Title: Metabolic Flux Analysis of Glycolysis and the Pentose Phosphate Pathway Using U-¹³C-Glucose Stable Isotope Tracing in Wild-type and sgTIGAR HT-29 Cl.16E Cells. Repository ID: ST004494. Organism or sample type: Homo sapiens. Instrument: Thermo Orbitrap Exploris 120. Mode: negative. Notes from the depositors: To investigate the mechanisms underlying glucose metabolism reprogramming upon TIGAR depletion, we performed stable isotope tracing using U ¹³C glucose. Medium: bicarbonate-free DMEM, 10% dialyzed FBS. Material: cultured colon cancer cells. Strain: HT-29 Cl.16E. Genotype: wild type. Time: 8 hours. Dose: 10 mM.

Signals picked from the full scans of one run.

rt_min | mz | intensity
3.70 | 87.0273 | 3.2e5
3.70 | 100.0306 | 2.6e5
3.71 | 105.0379 | 1.6e6
3.71 | 161.0455 | 2.9e5
3.71 | 91.0311 | 2.0e5
3.71 | 71.0139 | 9.9e5
3.72 | 156.9858 | 3.3e5
3.73 | 332.8958 | 2.1e5
3.73 | 158.9975 | 4.1e5
3.74 | 426.8774 | 1.3e6
3.74 | 1016.7368 | 2.6e5
3.74 | 352.9289 | 2.1e5
3.74 | 328.9005 | 1.9e6
3.74 | 203.0866 | 9.9e5
3.74 | 134.9434 | 9.2e5
3.74 | 524.8544 | 8.3e5
3.74 | 526.8519 | 4.8e5
3.74 | 156.9964 | 3.2e5
3.74 | 203.0822 | 2.6e5
3.74 | 858.7203 | 2.0e5
3.75 | 89.0429 | 8.1e5
3.75 | 722.8061 | 6.3e5
3.75 | 818.7853 | 5.8e5
3.75 | 918.7601 | 3.4e5
3.75 | 626.8270 | 2.6e5
3.75 | 232.9207 | 2.3e5
3.75 | 1014.7384 | 1.9e5
3.75 | 720.8084 | 7.2e5
3.75 | 156.9942 | 6.8e5
3.75 | 230.9234 | 6.3e5
3.75 | 156.9866 | 5.9e5
3.75 | 82.7619 | 3.2e5
3.75 | 352.9303 | 2.5e5
3.76 | 202.0788 | 2.0e6
3.76 | 622.8314 | 9.2e5
3.76 | 724.8042 | 2.6e5
3.76 | 72.0975 | 2.5e5
3.76 | 352.9592 | 2.1e5
3.76 | 762.7412 | 2.0e5
3.76 | 156.9873 | 7.6e5
3.76 | 916.7622 | 3.3e5
3.76 | 257.9694 | 2.5e5
3.77 | 201.0710 | 3.8e5
3.77 | 430.8727 | 2.1e5
3.77 | 142.0203 | 2.6e5
3.77 | 1042.7803 | 2.0e5
3.78 | 152.9959 | 1.2e6
3.78 | 544.9039 | 1.9e5
3.78 | 156.0059 | 3.4e5
3.78 | 250.9728 | 2.2e5
3.80 | 532.9249 | 1.7e6
3.80 | 299.0025 | 3.2e5
3.80 | 632.8996 | 6.8e5
3.80 | 435.9513 | 4.1e5
3.80 | 631.9053 | 3.4e5
3.80 | 926.8315 | 2.3e5
3.81 | 729.8826 | 2.6e5
3.81 | 827.8593 | 2.1e5
3.81 | 215.0335 | 2.1e5
3.81 | 436.9062 | 2.4e5
3.82 | 846.8262 | 7.8e5
3.82 | 312.9325 | 2.3e5
3.82 | 93.6484 | 2.0e5
3.82 | 588.8340 | 1.1e6
3.82 | 1038.7836 | 7.8e5
3.82 | 408.9113 | 7.6e5
3.82 | 788.7847 | 3.1e5
3.82 | 886.7618 | 3.0e5
3.82 | 508.8867 | 2.9e5
3.83 | 686.8109 | 1.8e6
3.83 | 784.7880 | 1.5e6
3.83 | 882.7649 | 1.4e6
3.83 | 728.8790 | 1.3e6
3.83 | 650.8716 | 1.3e6
3.83 | 980.7415 | 1.1e6
3.83 | 748.8490 | 1.1e6
3.83 | 552.8944 | 1.0e6
3.83 | 826.8560 | 8.3e5
3.83 | 356.9411 | 8.1e5
3.83 | 71.8755 | 8.0e5
3.83 | 924.8326 | 5.4e5
3.83 | 828.8543 | 4.3e5
3.83 | 944.8034 | 4.3e5
3.83 | 82.7619 | 4.2e5
3.83 | 142.9752 | 4.0e5
3.83 | 72.0975 | 3.2e5
3.83 | 533.9284 | 3.0e5
3.83 | 338.9291 | 2.9e5
3.83 | 410.9097 | 2.8e5
3.83 | 396.9794 | 2.8e5
3.83 | 239.9973 | 2.0e5
3.83 | 454.9175 | 9.6e5
3.83 | 506.8883 | 9.5e5
3.83 | 982.7402 | 8.2e5
3.83 | 730.8771 | 6.3e5
3.83 | 534.9227 | 6.3e5
3.83 | 604.8654 | 5.1e5
3.83 | 490.8570 | 3.2e5
3.83 | 690.8077 | 2.7e5
3.83 | 494.9565 | 2.6e5
3.83 | 632.8603 | 2.1e5
3.83 | 355.9194 | 2.1e5
3.83 | 847.8296 | 1.9e5
3.83 | 139.9756 | 2.5e5
3.84 | 630.9019 | 2.0e6
3.84 | 310.9344 | 8.4e5
3.84 | 981.7443 | 3.3e5
3.85 | 642.8806 | 2.2e5
3.85 | 436.9457 | 6.8e5
3.85 | 156.9872 | 3.7e5
3.85 | 544.9038 | 3.5e5
3.85 | 78.9590 | 2.4e5
3.86 | 156.0059 | 6.1e5
3.86 | 250.9728 | 4.0e5
3.86 | 446.9268 | 2.7e5
3.86 | 112.9856 | 5.0e5
3.86 | 120.0316 | 2.5e5
3.87 | 964.7680 | 2.6e5
3.87 | 868.7894 | 2.2e5
3.87 | 338.9691 | 6.0e5
3.87 | 211.0823 | 3.6e5
3.87 | 866.7911 | 3.0e5
3.87 | 118.0412 | 2.8e5
3.88 | 128.0354 | 1.7e6
3.88 | 768.8141 | 4.1e5
3.88 | 670.8372 | 4.4e5
3.88 | 770.8123 | 2.3e5
3.88 | 712.9052 | 2.2e5
3.88 | 203.0231 | 2.1e5
3.89 | 112.9856 | 7.5e5
3.89 | 159.9654 | 5.2e5
3.89 | 614.9280 | 3.3e5
3.89 | 320.9971 | 8.0e5
3.89 | 516.9510 | 3.4e5
3.89 | 235.9737 | 3.0e5
3.90 | 418.9740 | 6.3e5
3.90 | 223.0200 | 4.4e5
3.90 | 92.0345 | 1.2e6
3.90 | 112.9856 | 8.5e5
3.90 | 167.0657 | 7.8e5
3.91 | 118.0412 | 8.5e5
3.91 | 161.0456 | 6.9e5
3.91 | 74.0239 | 3.2e5
3.91 | 409.0753 | 2.1e5
3.91 | 201.0255 | 1.3e6
3.91 | 118.0510 | 6.9e5
3.91 | 113.0244 | 6.8e5
3.91 | 399.1508 | 5.2e5
3.91 | 85.0295 | 4.1e5
3.91 | 311.0984 | 3.0e5
3.91 | 259.0226 | 2.7e5
3.91 | 322.1353 | 2.7e5
3.91 | 265.0427 | 2.6e5
3.91 | 71.0139 | 2.4e5
3.91 | 672.8352 | 2.0e5
3.92 | 89.0244 | 1.9e6
3.92 | 89.0429 | 3.6e5
3.92 | 221.0307 | 1.3e6
3.92 | 119.0170 | 4.8e5
3.92 | 83.0251 | 2.3e5
3.94 | 572.8602 | 2.8e5
3.95 | 752.8401 | 2.0e5
3.96 | 242.0435 | 3.4e5
3.97 | 654.8632 | 2.3e5
3.98 | 162.9399 | 2.8e5
3.98 | 173.0568 | 2.0e5
4.00 | 172.9579 | 2.5e5
4.01 | 154.9474 | 3.3e5
4.01 | 159.9654 | 3.8e5
4.02 | 116.9286 | 3.6e5
4.02 | 154.9474 | 3.4e5
4.03 | 92.0345 | 7.7e5
4.03 | 172.9579 | 2.6e5
4.03 | 139.0433 | 3.2e5
4.04 | 149.0455 | 3.5e5
4.05 | 112.9856 | 5.9e5
4.05 | 154.0623 | 4.9e5
4.05 | 231.0025 | 4.8e5
4.06 | 215.0286 | 1.4e6
4.06 | 212.0540 | 9.7e5
4.06 | 283.0912 | 4.4e5
4.06 | 228.0280 | 4.1e5
4.06 | 188.0096 | 3.0e5
4.06 | 299.0651 | 2.7e5
4.07 | 167.0210 | 3.2e5
4.07 | 143.9915 | 3.8e5
4.08 | 217.0030 | 4.7e5
4.08 | 116.9725 | 3.9e5
4.08 | 119.9470 | 2.0e5
4.08 | 305.0231 | 2.0e5
4.09 | 146.9660 | 8.0e5
4.10 | 77.0155 | 1.1e6
4.10 | 224.0209 | 7.3e5
4.10 | 116.9286 | 5.0e5
4.10 | 220.0075 | 3.5e5
4.10 | 221.9844 | 2.0e5
4.10 | 167.0211 | 1.9e6
4.10 | 79.9573 | 8.3e5
4.10 | 112.9856 | 6.1e5
4.10 | 154.0623 | 5.0e5
